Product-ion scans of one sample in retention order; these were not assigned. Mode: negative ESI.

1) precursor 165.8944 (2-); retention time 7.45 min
mass/charge = 80.917; 79.957; 106.981; 61.988; 165.894; 124.007; 80.965; 102.056; 100.040
Rel. Int. = 100; 88; 56; 42; 26; 23; 20; 18; 5

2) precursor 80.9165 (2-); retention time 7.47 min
mass/charge = 80.917
Rel. Int. = 100

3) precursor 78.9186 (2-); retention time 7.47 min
mass/charge = 78.919
Rel. Int. = 100

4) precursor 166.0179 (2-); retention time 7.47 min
mass/charge = 166.018; 79.957; 80.917; 106.981; 61.988; 124.007; 80.965; 102.056
Rel. Int. = 100; 11; 11; 6; 4; 3; 2; 2

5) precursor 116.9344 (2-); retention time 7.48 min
mass/charge = 99.926
Rel. Int. = 100

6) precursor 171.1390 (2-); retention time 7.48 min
mass/charge = 171.139; 96.960; 80.917; 91.633; 148.872; 82.728; 123.001; 125.398; 137.857; 72.219; 63.705; 53.249; 57.191
Rel. Int. = 100; 5; 4; 1; 1; 1; 1; 1; 1; 1; 1; 1; 1

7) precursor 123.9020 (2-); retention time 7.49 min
mass/charge = 123.902; 79.957; 95.984; 94.981; 80.957; 95.980; 79.319; 66.841; 111.623; 90.468; 144.617; 89.903; 67.553
Rel. Int. = 100; 10; 6; 4; 4; 3; 1; 1; 1; 1; 1; 1; 1

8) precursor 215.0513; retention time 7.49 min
mass/charge = 215.052; 145.002; 197.195; 199.019; 91.077; 92.921
Rel. Int. = 100; 1; 1; 1; 1; 1

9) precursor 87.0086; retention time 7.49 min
mass/charge = 87.009; 59.120; 79.544; 55.296; 62.712; 55.771; 60.740
Rel. Int. = 100; 79; 68; 65; 64; 56; 56

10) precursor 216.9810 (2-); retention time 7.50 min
mass/charge = 137.025; 216.981; 93.035; 96.960; 230.502; 230.792; 197.088; 167.111; 102.756; 63.795; 68.470; 80.264; 167.208; 79.365; 77.865; 56.012; 54.543; 50.483
Rel. Int. = 100; 13; 13; 10; 2; 2; 2; 2; 2; 2; 2; 2; 2; 2; 2; 2; 2; 1

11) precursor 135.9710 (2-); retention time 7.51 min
mass/charge = 135.971; 109.942; 80.965; 105.960; 79.957; 103.208; 78.997; 143.313; 97.168; 149.336
Rel. Int. = 100; 11; 7; 3; 1; 1; 1; 1; 1; 1

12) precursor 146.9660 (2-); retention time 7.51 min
mass/charge = 61.988; 146.966; 91.634
Rel. Int. = 100; 3; 1

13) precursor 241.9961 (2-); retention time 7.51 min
mass/charge = 218.976; 252.021; 203.966; 237.022; 79.957; 241.997; 208.008; 197.987; 140.003; 219.980; 185.016; 253.025; 236.014; 155.989; 80.965; 235.955; 340.711; 61.988
Rel. Int. = 100; 55; 27; 26; 23; 17; 15; 13; 11; 10; 7; 6; 3; 3; 2; 2; 2; 2

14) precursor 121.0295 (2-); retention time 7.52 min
mass/charge = 121.030; 119.526; 93.035; 76.716; 139.178; 78.914; 65.179; 75.087; 75.101; 58.894; 133.363; 96.557; 95.010; 54.381; 94.666; 53.434
Rel. Int. = 100; 1; 1; 1; 1; 1; 1; 1; 1; 1; 1; 1; 1; 1; 1; 1

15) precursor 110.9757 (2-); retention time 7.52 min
mass/charge = 110.976; 79.957; 95.934; 95.952; 83.050; 117.442; 76.432; 80.965; 109.298; 54.299; 88.483; 60.574; 70.702; 95.412; 50.601; 60.316; 58.797; 54.298
Rel. Int. = 100; 9; 3; 1; 1; 1; 1; 1; 1; 1; 1; 1; 1; 1; 1; 1; 1; 1

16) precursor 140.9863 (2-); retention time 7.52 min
mass/charge = 140.987; 59.013; 122.976; 96.960; 94.981; 80.916; 143.268; 119.621; 68.998; 79.957; 121.624; 97.193; 52.786; 76.709; 54.891
Rel. Int. = 100; 59; 29; 20; 5; 1; 1; 1; 1; 1; 1; 1; 1; 1; 1

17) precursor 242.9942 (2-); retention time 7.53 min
mass/charge = 220.973; 252.021; 205.963; 79.957; 218.977; 237.022; 242.995; 208.007; 253.025; 197.987; 91.634; 282.772; 142.000; 91.632; 273.399; 348.893; 327.050; 257.559
Rel. Int. = 100; 64; 57; 48; 40; 32; 31; 29; 12; 12; 9; 8; 8; 8; 8; 8; 8; 8

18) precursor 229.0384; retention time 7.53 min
mass/charge = 229.039; 96.960; 212.786; 143.888
Rel. Int. = 100; 36; 3; 3

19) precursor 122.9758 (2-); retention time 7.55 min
mass/charge = 122.976; 79.957; 94.981; 64.970; 59.013; 78.986
Rel. Int. = 100; 55; 54; 3; 1; 1

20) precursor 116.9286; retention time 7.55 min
mass/charge = 116.929; 99.926; 73.029
Rel. Int. = 100; 11; 1

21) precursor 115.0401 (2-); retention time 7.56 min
mass/charge = 71.050; 115.040; 71.014; 97.030; 97.932
Rel. Int. = 100; 70; 15; 15; 12

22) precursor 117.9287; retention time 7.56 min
mass/charge = 117.929; 100.926; 77.992; 52.908
Rel. Int. = 100; 12; 1; 1

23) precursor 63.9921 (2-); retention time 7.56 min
mass/charge = 63.992; 63.962
Rel. Int. = 100; 2

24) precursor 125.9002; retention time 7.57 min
mass/charge = 125.900; 93.062; 64.973
Rel. Int. = 100; 1; 1

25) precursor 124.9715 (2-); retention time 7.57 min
mass/charge = 124.972; 96.977; 81.953; 96.993; 96.985; 81.961; 94.981; 91.634; 58.557; 88.336; 87.641; 117.297; 69.742; 99.191; 78.190; 75.857; 56.643; 69.574
Rel. Int. = 100; 56; 53; 12; 8; 8; 3; 2; 2; 1; 1; 1; 1; 1; 1; 1; 1; 1

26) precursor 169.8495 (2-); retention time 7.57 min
mass/charge = 169.850; 80.917; 78.919; 126.002; 91.633; 124.596; 80.619; 79.197; 79.810; 178.566; 75.950; 67.493; 82.759; 75.064; 69.022
Rel. Int. = 100; 13; 3; 2; 2; 1; 1; 1; 1; 1; 1; 1; 1; 1; 1

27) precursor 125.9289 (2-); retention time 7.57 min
mass/charge = 125.929; 56.980; 138.226; 107.070; 87.937; 68.293; 117.264; 142.307; 71.017; 82.895; 82.367; 112.915; 62.565; 51.091; 54.497
Rel. Int. = 100; 3; 3; 3; 3; 2; 2; 2; 2; 2; 2; 2; 2; 2; 2

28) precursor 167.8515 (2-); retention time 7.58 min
mass/charge = 167.852; 78.919; 96.960; 73.183; 81.953; 83.215; 177.397; 140.455; 69.540; 62.753; 103.773; 75.154; 82.236; 56.921; 50.703
Rel. Int. = 100; 13; 2; 2; 2; 2; 2; 2; 2; 2; 2; 1; 1; 1; 1

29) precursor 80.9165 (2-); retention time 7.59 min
mass/charge = 80.917
Rel. Int. = 100

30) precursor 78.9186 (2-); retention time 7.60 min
mass/charge = 78.919
Rel. Int. = 100

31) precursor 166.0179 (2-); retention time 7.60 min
mass/charge = 166.018; 79.957; 106.981; 80.917; 124.008; 80.965; 102.056; 61.988
Rel. Int. = 100; 11; 7; 6; 3; 3; 3; 3

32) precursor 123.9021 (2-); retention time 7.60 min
mass/charge = 123.902; 79.957; 94.981; 95.984; 80.956; 95.980; 84.455; 106.847; 81.090; 140.249; 65.054; 95.976; 63.593
Rel. Int. = 100; 9; 4; 3; 3; 3; 1; 1; 1; 1; 1; 1; 1

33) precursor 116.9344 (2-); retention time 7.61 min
mass/charge = 116.934; 99.926
Rel. Int. = 100; 68

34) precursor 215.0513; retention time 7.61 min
mass/charge = 215.052; 103.862; 98.923; 182.912; 75.893
Rel. Int. = 100; 2; 1; 1; 1

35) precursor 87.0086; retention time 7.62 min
mass/charge = 87.009; 78.057; 56.915; 55.072; 62.946
Rel. Int. = 100; 48; 43; 40; 37

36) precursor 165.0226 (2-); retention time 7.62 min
mass/charge = 165.023; 78.986; 79.957; 94.981; 121.029; 93.035; 80.917; 80.965; 149.010; 147.045; 61.988; 70.524; 63.962; 86.858; 147.266; 161.804; 126.038; 69.221
Rel. Int. = 100; 28; 25; 25; 22; 11; 10; 4; 3; 3; 2; 2; 2; 2; 2; 2; 2; 2

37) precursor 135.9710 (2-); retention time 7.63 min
mass/charge = 135.971; 109.942; 80.965; 105.960; 101.542; 91.633; 74.916
Rel. Int. = 100; 9; 7; 2; 1; 1; 1

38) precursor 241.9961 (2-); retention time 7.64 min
mass/charge = 218.976; 252.021; 237.021; 203.965; 79.957; 208.007; 197.987; 140.004; 155.989; 241.996; 219.980; 185.015; 253.025; 61.988; 80.965; 236.014; 238.025; 204.968
Rel. Int. = 100; 64; 35; 32; 24; 19; 14; 11; 8; 8; 6; 5; 3; 2; 2; 2; 2; 2

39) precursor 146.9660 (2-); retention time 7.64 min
mass/charge = 61.988; 146.966
Rel. Int. = 100; 3

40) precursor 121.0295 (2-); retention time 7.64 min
mass/charge = 121.030; 91.633; 102.025; 63.145; 93.035; 73.372; 116.376; 94.457; 88.814; 71.273; 111.818; 84.742; 100.103; 61.368; 61.741; 57.113; 83.079; 57.956
Rel. Int. = 100; 2; 1; 1; 1; 1; 1; 1; 1; 1; 1; 1; 1; 1; 1; 1; 1; 1

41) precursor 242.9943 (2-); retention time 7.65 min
mass/charge = 220.973; 252.021; 237.021; 218.976; 79.957; 205.962; 197.987; 242.995; 208.008; 253.025; 221.977; 219.980; 142.001; 185.015; 203.966; 223.990; 155.989; 209.011
Rel. Int. = 100; 57; 42; 34; 31; 30; 28; 21; 18; 16; 12; 11; 11; 5; 5; 5; 4; 4

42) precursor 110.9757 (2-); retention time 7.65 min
mass/charge = 110.976; 79.957; 95.935; 95.952; 80.965; 106.818; 72.834; 107.943; 100.320; 71.692; 98.213; 87.620; 81.439; 56.619
Rel. Int. = 100; 12; 2; 1; 1; 1; 1; 1; 1; 1; 1; 1; 1; 1

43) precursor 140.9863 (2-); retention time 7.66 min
mass/charge = 140.986; 59.013; 122.976; 96.960; 94.981; 68.998; 91.632; 91.634; 79.957; 91.572; 134.951; 134.012; 64.371; 124.714; 133.285; 118.049; 103.102; 91.006
Rel. Int. = 100; 66; 40; 16; 5; 4; 3; 3; 2; 2; 2; 2; 2; 2; 2; 2; 2; 2

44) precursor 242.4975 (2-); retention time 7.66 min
mass/charge = 218.976; 252.021; 237.021; 220.973; 203.965; 79.957; 208.008; 197.987; 205.962; 219.980; 185.016; 155.989; 222.983; 253.025; 140.004; 80.965; 61.988; 204.970
Rel. Int. = 100; 78; 50; 46; 39; 37; 27; 19; 18; 15; 9; 8; 8; 8; 7; 3; 3; 3

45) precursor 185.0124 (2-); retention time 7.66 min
mass/charge = 185.013; 96.960; 122.976; 79.957; 80.916; 137.437; 142.773; 138.584; 106.553; 82.976; 77.191; 56.494; 140.326; 92.052; 116.872; 72.377; 70.682; 66.630
Rel. Int. = 100; 33; 5; 3; 2; 2; 2; 2; 2; 2; 2; 2; 2; 2; 2; 2; 2; 2

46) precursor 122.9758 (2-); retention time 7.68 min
mass/charge = 122.976; 79.957; 94.981; 64.970; 59.013; 78.986
Rel. Int. = 100; 55; 51; 2; 1; 1

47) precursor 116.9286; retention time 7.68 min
mass/charge = 116.929; 99.926; 73.029
Rel. Int. = 100; 11; 1

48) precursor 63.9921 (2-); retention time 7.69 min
mass/charge = 63.992; 63.962
Rel. Int. = 100; 2

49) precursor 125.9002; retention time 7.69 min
mass/charge = 125.900; 56.980; 54.942
Rel. Int. = 100; 1; 1

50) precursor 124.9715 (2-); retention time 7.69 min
mass/charge = 124.972; 96.977; 81.953; 96.993; 81.961; 91.633; 75.221; 78.117; 139.173; 74.648; 110.157; 67.341; 90.523; 69.317; 71.493; 66.966; 73.090
Rel. Int. = 100; 51; 50; 10; 7; 2; 2; 2; 1; 1; 1; 1; 1; 1; 1; 1; 1

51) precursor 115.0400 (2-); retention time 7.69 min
mass/charge = 71.050; 115.040; 71.013; 97.932; 97.030
Rel. Int. = 100; 49; 26; 17; 12

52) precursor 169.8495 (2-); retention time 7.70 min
mass/charge = 169.850; 80.917; 78.919; 186.114; 134.866; 142.864; 149.423; 162.183; 60.832; 67.719; 98.599; 130.768; 67.997; 115.611; 53.918; 50.889; 50.533
Rel. Int. = 100; 12; 2; 2; 2; 2; 2; 2; 2; 2; 2; 2; 2; 2; 2; 2; 1

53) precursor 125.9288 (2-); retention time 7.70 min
mass/charge = 125.929; 106.603; 66.548; 68.616; 116.948; 106.137; 129.977; 117.746; 135.332; 98.958; 141.462; 69.053; 56.980; 133.129; 53.720; 116.190; 65.840; 66.490
Rel. Int. = 100; 3; 3; 3; 3; 3; 3; 3; 3; 3; 3; 3; 3; 3; 3; 3; 3; 3

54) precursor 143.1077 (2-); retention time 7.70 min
mass/charge = 143.108; 100.926; 110.934; 63.350; 162.019; 117.633; 133.757; 138.540; 61.884; 107.403; 91.622; 60.560; 79.184; 58.126; 100.780; 56.714; 71.285; 63.406
Rel. Int. = 100; 8; 4; 4; 3; 3; 3; 3; 3; 3; 3; 3; 3; 3; 3; 3; 3; 3

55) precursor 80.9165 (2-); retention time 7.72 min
mass/charge = 80.917
Rel. Int. = 100

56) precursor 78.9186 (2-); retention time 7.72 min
mass/charge = 78.919
Rel. Int. = 100

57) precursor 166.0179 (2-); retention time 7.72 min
mass/charge = 166.018; 80.917; 79.957; 106.981; 61.988; 124.007; 80.965; 102.056; 138.020; 87.577; 100.041; 52.667; 167.671; 50.161
Rel. Int. = 100; 17; 12; 6; 5; 3; 3; 3; 1; 1; 1; 1; 1; 1

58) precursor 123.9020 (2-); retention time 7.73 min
mass/charge = 123.902; 79.957; 94.981; 95.980; 95.984; 80.956; 101.375; 128.340; 143.707; 94.096; 118.670
Rel. Int. = 100; 8; 3; 3; 2; 1; 1; 1; 1; 1; 1

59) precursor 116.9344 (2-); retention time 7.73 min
mass/charge = 116.934; 99.926; 73.029
Rel. Int. = 100; 70; 3

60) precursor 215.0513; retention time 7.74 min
mass/charge = 215.052; 97.986; 212.118; 189.776; 139.004; 110.055; 57.911; 114.156; 66.966; 54.973
Rel. Int. = 100; 1; 1; 1; 1; 1; 1; 1; 1; 1

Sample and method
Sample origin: Mus musculus
Mass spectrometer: Thermo Exactive Plus Orbitrap
Material: bone marrow-derived macrophages
Treatment: cystine starvation
Method: HILIC, negative mode
Time: 9 h
Genotype: wild type
Sample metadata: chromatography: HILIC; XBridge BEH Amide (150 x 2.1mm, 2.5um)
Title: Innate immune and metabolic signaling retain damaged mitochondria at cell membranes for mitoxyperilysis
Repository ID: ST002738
